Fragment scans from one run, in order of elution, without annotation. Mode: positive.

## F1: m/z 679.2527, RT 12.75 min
{"x": [193.117, 234.923, 243.106, 279.810, 337.106, 338.100, 340.119, 365.137, 366.140, 414.331, 451.284, 490.453, 528.557, 597.846, 600.581, 610.052, 622.236, 651.558],
 "i": [28, 28, 33, 41, 523, 117, 31, 999, 182, 30, 30, 32, 30, 30, 36, 37, 50, 44]}

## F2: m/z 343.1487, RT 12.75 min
{"x": [104.996, 105.032, 106.036, 149.058, 162.930, 163.076, 164.047, 164.080, 283.025, 295.914],
 "i": [40, 316, 46, 45, 21, 999, 23, 129, 20, 22]}

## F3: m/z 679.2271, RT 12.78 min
{"x": [83.021, 105.032, 194.785, 221.918, 337.105, 338.106, 365.039, 365.137, 366.134, 367.135, 376.820, 523.920],
 "i": [24, 20, 33, 23, 401, 72, 20, 999, 112, 24, 20, 23]}

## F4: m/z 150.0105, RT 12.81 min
{"x": [95.048, 99.000, 105.033, 106.037, 126.999, 132.002, 138.958, 146.032],
 "i": [54, 58, 999, 120, 114, 126, 41, 35]}

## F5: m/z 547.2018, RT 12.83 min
{"x": [233.077, 311.375, 316.030, 333.214, 336.293, 337.103, 338.107, 338.239, 339.116, 374.859, 376.961, 383.870, 407.956, 424.061, 442.798, 527.001, 538.117, 541.230],
 "i": [161, 32, 24, 28, 30, 999, 275, 26, 40, 23, 36, 35, 27, 25, 26, 45, 30, 25]}

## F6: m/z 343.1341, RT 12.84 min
{"x": [105.034, 163.044, 163.075, 164.080, 283.036],
 "i": [266, 61, 999, 125, 23]}

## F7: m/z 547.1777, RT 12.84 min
{"x": [100.985, 102.046, 115.962, 233.079, 324.857, 337.105, 338.107, 339.105, 358.988, 452.035, 459.543, 460.934, 467.343, 482.802, 524.253, 526.992],
 "i": [24, 23, 21, 155, 21, 999, 240, 26, 24, 24, 21, 31, 22, 32, 24, 50]}

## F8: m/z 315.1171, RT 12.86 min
{"x": [105.033, 149.059, 150.063],
 "i": [105, 999, 103]}

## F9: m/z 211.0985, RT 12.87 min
{"x": [99.987, 105.033, 106.026, 107.041, 149.059, 150.064, 157.973, 160.909, 170.913, 171.005, 179.011, 181.943, 187.973, 198.073, 206.950],
 "i": [28, 847, 92, 62, 999, 198, 29, 46, 31, 54, 49, 38, 33, 38, 29]}

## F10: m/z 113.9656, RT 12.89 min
{"x": [90.947, 100.926, 100.948, 108.029, 108.957, 113.963],
 "i": [343, 79, 54, 114, 304, 999]}

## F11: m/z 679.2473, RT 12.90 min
{"x": [264.974, 267.054, 337.106, 338.106, 365.037, 365.134, 366.089, 366.140, 367.125, 368.142, 399.080, 402.973, 487.301, 524.782, 570.732, 578.913, 660.805],
 "i": [20, 20, 659, 197, 44, 999, 32, 318, 38, 22, 26, 22, 22, 20, 28, 30, 25]}

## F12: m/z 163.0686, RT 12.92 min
{"x": [100.990, 105.033, 113.962, 121.973],
 "i": [47, 999, 45, 38]}

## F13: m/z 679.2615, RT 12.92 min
{"x": [77.041, 150.067, 194.768, 251.167, 267.018, 337.069, 337.108, 338.106, 364.061, 365.016, 365.134, 366.138, 367.134, 373.858, 449.203, 469.954, 500.804, 637.540],
 "i": [38, 35, 33, 35, 39, 47, 331, 181, 37, 40, 999, 270, 36, 34, 38, 40, 34, 34]}

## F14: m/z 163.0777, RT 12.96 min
{"x": [84.956, 105.035, 117.055, 118.942, 131.973, 139.983, 163.076],
 "i": [81, 455, 95, 49, 65, 54, 999]}

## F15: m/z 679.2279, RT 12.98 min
{"x": [105.044, 163.074, 173.091, 243.098, 296.074, 337.104, 338.111, 364.094, 365.050, 365.137, 366.139, 367.136, 427.087, 443.281, 497.063, 564.594, 636.464, 640.639],
 "i": [34, 56, 43, 55, 34, 780, 57, 38, 48, 999, 442, 78, 35, 42, 59, 37, 35, 35]}

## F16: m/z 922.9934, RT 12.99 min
{"x": [229.917, 245.935, 247.934, 250.911, 320.916, 321.929, 431.948, 433.944, 453.948, 543.953, 545.949, 565.960, 657.972, 677.978, 678.970, 789.989, 790.995, 807.997],
 "i": [137, 82, 221, 173, 111, 289, 88, 215, 159, 105, 146, 358, 203, 560, 163, 999, 204, 69]}

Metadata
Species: Homo sapiens
Acquired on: maXis
Preparation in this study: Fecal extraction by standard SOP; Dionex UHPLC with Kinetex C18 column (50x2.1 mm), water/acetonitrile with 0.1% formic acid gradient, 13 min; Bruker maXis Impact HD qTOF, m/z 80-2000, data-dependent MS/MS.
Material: feces
Project: Danone fermentation study
Tags: fecal, fermentation, fermented foods
Repository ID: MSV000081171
